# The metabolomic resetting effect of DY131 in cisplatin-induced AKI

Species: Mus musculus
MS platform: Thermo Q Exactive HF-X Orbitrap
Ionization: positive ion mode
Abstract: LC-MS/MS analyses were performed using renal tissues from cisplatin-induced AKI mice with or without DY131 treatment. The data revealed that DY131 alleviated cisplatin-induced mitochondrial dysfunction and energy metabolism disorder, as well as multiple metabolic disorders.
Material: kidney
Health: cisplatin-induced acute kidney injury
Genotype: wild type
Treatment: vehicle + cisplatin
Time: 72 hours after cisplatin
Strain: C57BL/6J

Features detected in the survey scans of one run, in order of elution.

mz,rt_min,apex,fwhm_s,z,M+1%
217.1,7.70,2.9e4,13,-,-
191.1,7.70,2.7e4,13,-,-
842.1,7.70,2.7e4,8,-,-
198.0,7.70,1.8e4,10,-,-
265.0,7.71,2.8e5,5,1,31
341.0,7.71,1.9e5,5,-,-
375.1,7.71,1.5e5,7,-,-
420.2,7.71,1.2e5,6,-,-
234.1,7.71,7.3e4,7,-,-
192.0,7.71,6.1e4,8,-,-
199.1,7.71,5.4e4,8,-,-
163.1,7.71,5.2e4,11,-,-
268.1,7.71,4.8e4,7,-,-
236.1,7.71,4.5e4,12,-,-
107.1,7.71,2.6e4,9,-,-
216.1,7.71,2.2e4,8,-,-
454.1,7.71,1.9e4,14,-,-
323.2,7.71,1.9e4,26,-,-
82.1,7.71,1.5e4,5,-,-
204.1,7.73,3.2e5,8,-,-
138.1,7.73,2.6e5,8,-,-
568.2,7.73,2.5e5,5,1,22
282.1,7.73,2.1e5,6,-,-
546.2,7.73,1.9e5,5,1,37
423.0,7.73,1.9e5,5,1,14
143.1,7.73,1.6e5,20,-,-
511.1,7.73,1.4e5,5,-,-
225.2,7.73,9.4e4,18,-,-
486.0,7.73,9.4e4,4,-,-
264.1,7.73,8.3e4,5,-,-
465.1,7.73,7.4e4,7,-,-
563.2,7.73,6.5e4,4,-,-
528.2,7.73,5.6e4,6,-,-
210.0,7.73,5.0e4,13,-,-
239.1,7.73,5.0e4,18,-,-
172.1,7.73,4.6e4,31,-,-
441.1,7.73,3.7e4,4,-,-
207.1,7.73,2.5e4,29,-,-
93.0,7.73,2.4e4,19,-,-
398.1,7.75,7.8e4,8,-,-
408.2,7.75,2.5e4,13,-,-
193.0,7.75,2.3e4,24,-,-
186.1,7.76,1.6e5,8,-,-
300.1,7.76,1.1e5,4,1,30
202.1,7.76,1.1e5,7,-,-
80.1,7.76,4.6e4,57,-,-
177.1,7.76,2.8e4,22,-,-
150.1,7.76,2.1e4,13,-,-
215.1,7.76,1.5e4,26,-,-
292.2,7.76,1.2e4,6,-,-
305.1,7.78,6.3e4,4,-,-
256.3,7.78,6.1e4,12,-,-
422.0,7.78,6.1e4,6,-,-
196.0,7.78,3.7e4,20,-,-
195.1,7.78,2.4e4,16,-,-
184.1,7.79,4.2e5,9,-,-
405.0,7.79,3.0e5,7,-,-
322.1,7.79,2.1e5,7,-,-
358.1,7.79,1.8e5,5,-,-
371.0,7.79,1.7e5,6,-,-
584.1,7.79,1.0e5,7,-,-
697.1,7.79,9.9e4,3,-,-
337.1,7.79,6.6e4,27,-,-
139.1,7.79,5.8e4,25,-,-
661.1,7.79,5.5e4,3,-,-
304.1,7.79,5.5e4,5,-,-
266.2,7.79,3.4e4,4,-,-
309.2,7.79,2.2e4,11,-,-
586.2,7.81,2.0e5,5,1,21
149.1,7.81,3.2e4,17,-,-
407.2,7.81,3.0e4,5,-,-
311.1,7.81,2.8e4,9,-,-
447.1,7.82,2.5e5,4,-,-
324.1,7.82,2.2e5,4,-,-
315.1,7.82,5.6e4,8,-,-
428.2,7.82,4.9e4,3,-,-
326.2,7.82,2.4e4,14,-,-
293.1,7.82,1.7e4,8,-,-
334.1,7.84,9.8e4,6,-,-
113.0,7.84,8.2e4,36,-,-
99.0,7.84,6.7e4,13,-,-
256.3,7.84,5.5e4,9,-,-
339.1,7.84,3.9e4,5,-,-
74.1,7.84,3.8e4,44,-,-
419.2,7.84,3.2e4,12,-,-
427.0,7.84,3.2e4,4,-,-
323.1,7.84,2.0e4,5,-,-
270.1,7.86,2.7e5,4,-,-
456.8,7.86,1.6e5,5,-,-
299.1,7.86,9.5e4,5,-,-
286.0,7.86,8.5e4,4,-,-
457.3,7.86,7.9e4,5,-,-
313.0,7.86,7.6e4,4,-,-
291.1,7.86,6.3e4,4,-,-
230.1,7.86,5.0e4,5,-,-
209.2,7.86,4.7e4,8,-,-
213.1,7.86,3.9e4,6,-,-
191.2,7.86,2.3e4,24,-,-
338.1,7.86,2.3e4,8,-,-
231.1,7.86,2.1e4,7,-,-
284.1,7.87,3.2e5,6,-,-
214.1,7.87,1.4e5,5,-,-
341.0,7.87,1.2e5,6,-,-
263.1,7.87,4.4e4,5,-,-
105.1,7.87,2.3e4,27,-,-
280.2,7.87,1.6e4,5,-,-
198.0,7.87,1.2e4,8,-,-
234.1,7.89,8.9e4,9,-,-
654.1,7.89,6.2e4,4,-,-
480.2,7.89,5.4e4,6,-,-
499.0,7.89,3.0e4,6,-,-
294.2,7.89,1.4e4,11,-,-
327.1,7.90,1.3e4,6,-,-
205.1,7.92,1.3e5,10,-,-
486.1,7.92,1.3e5,5,-,-
176.0,7.92,1.1e5,7,-,-
663.1,7.92,5.5e4,4,-,-
815.1,7.92,3.2e4,4,-,-
177.1,7.92,2.6e4,20,-,-
318.1,7.92,1.3e4,9,-,-
288.3,7.93,1.7e5,17,-,-
398.1,7.93,6.1e4,5,-,-
281.0,7.93,5.3e4,7,-,-
356.1,7.93,5.1e4,4,-,-
295.1,7.93,3.2e4,5,-,-
201.0,7.93,2.2e4,12,-,-
631.1,7.95,2.8e5,4,-,-
274.1,7.95,2.5e5,6,1,15
209.2,7.95,4.2e4,8,-,-
159.1,7.95,4.2e4,23,-,-
365.1,7.95,2.5e4,12,-,-
317.0,7.95,2.3e4,9,-,-
373.9,7.95,1.9e4,7,-,-
415.0,7.95,1.2e4,7,-,-
389.2,7.95,1.0e4,4,-,-
192.0,7.97,2.4e5,5,-,-
376.1,7.97,8.3e4,4,-,-
372.1,7.97,7.4e4,7,-,-
427.1,7.97,4.6e4,4,-,-
502.1,7.97,2.5e4,4,-,-
653.1,7.97,2.4e4,8,-,-
296.0,7.97,2.2e4,5,-,-
483.1,7.97,2.0e4,6,-,-
107.1,7.97,1.9e4,11,-,-
305.1,7.98,2.0e5,4,-,-
260.0,7.98,2.5e4,11,-,-
189.1,7.98,8.7e3,8,-,-
242.0,8.00,2.0e5,6,-,-
478.1,8.00,6.2e4,5,-,-
450.0,8.00,4.2e4,5,-,-
444.1,8.00,2.6e4,5,-,-
312.2,8.00,1.1e4,9,-,-
218.1,8.00,1.0e4,5,-,-
291.1,8.01,4.0e5,5,-,-
253.1,8.01,1.0e5,5,-,-
304.1,8.01,6.8e4,5,-,-
679.1,8.01,1.8e4,4,-,-
213.1,8.01,1.6e4,12,-,-
380.1,8.03,1.7e5,5,-,-
362.1,8.05,1.2e5,9,-,-
159.1,8.05,7.4e4,13,-,-
140.1,8.05,5.5e4,24,-,-
419.3,8.05,2.8e4,25,-,-
364.1,8.06,2.8e5,6,-,-
346.1,8.06,2.6e5,6,-,-
387.1,8.06,2.5e5,6,1,18
327.1,8.06,2.1e5,5,1,12
155.0,8.06,2.0e5,6,-,-
84.0,8.06,1.8e5,8,-,-
260.1,8.06,1.5e5,4,-,-
299.1,8.06,1.4e5,5,1,14
220.0,8.06,8.5e4,7,-,-
214.1,8.06,8.2e4,5,-,-
256.3,8.06,7.1e4,16,-,-
424.1,8.06,7.0e4,6,-,-
99.0,8.06,6.5e4,11,-,-
236.1,8.06,5.0e4,20,-,-
212.2,8.06,5.0e4,26,-,-
244.0,8.06,4.5e4,9,-,-
219.1,8.06,3.5e4,6,-,-
494.2,8.06,3.0e4,4,-,-
589.0,8.06,2.1e4,4,-,-
505.1,8.06,2.0e4,6,-,-
197.1,8.06,1.9e4,15,-,-
569.1,8.06,1.7e4,4,-,-
189.0,8.06,1.6e4,25,-,-
340.1,8.06,1.5e4,6,-,-
288.3,8.08,1.9e5,14,-,-
164.0,8.08,1.7e5,10,-,-
367.0,8.08,6.4e4,7,-,-
487.1,8.08,3.1e4,6,-,-
323.2,8.08,1.9e4,14,-,-
325.2,8.08,1.4e4,13,-,-
249.1,8.09,1.4e5,5,-,-
183.1,8.09,3.6e4,7,-,-
200.1,8.09,3.5e4,15,-,-
470.1,8.09,3.5e4,5,-,-
326.2,8.09,2.7e4,12,-,-
334.1,8.11,1.7e5,4,-,-
166.1,8.11,3.2e4,20,-,-
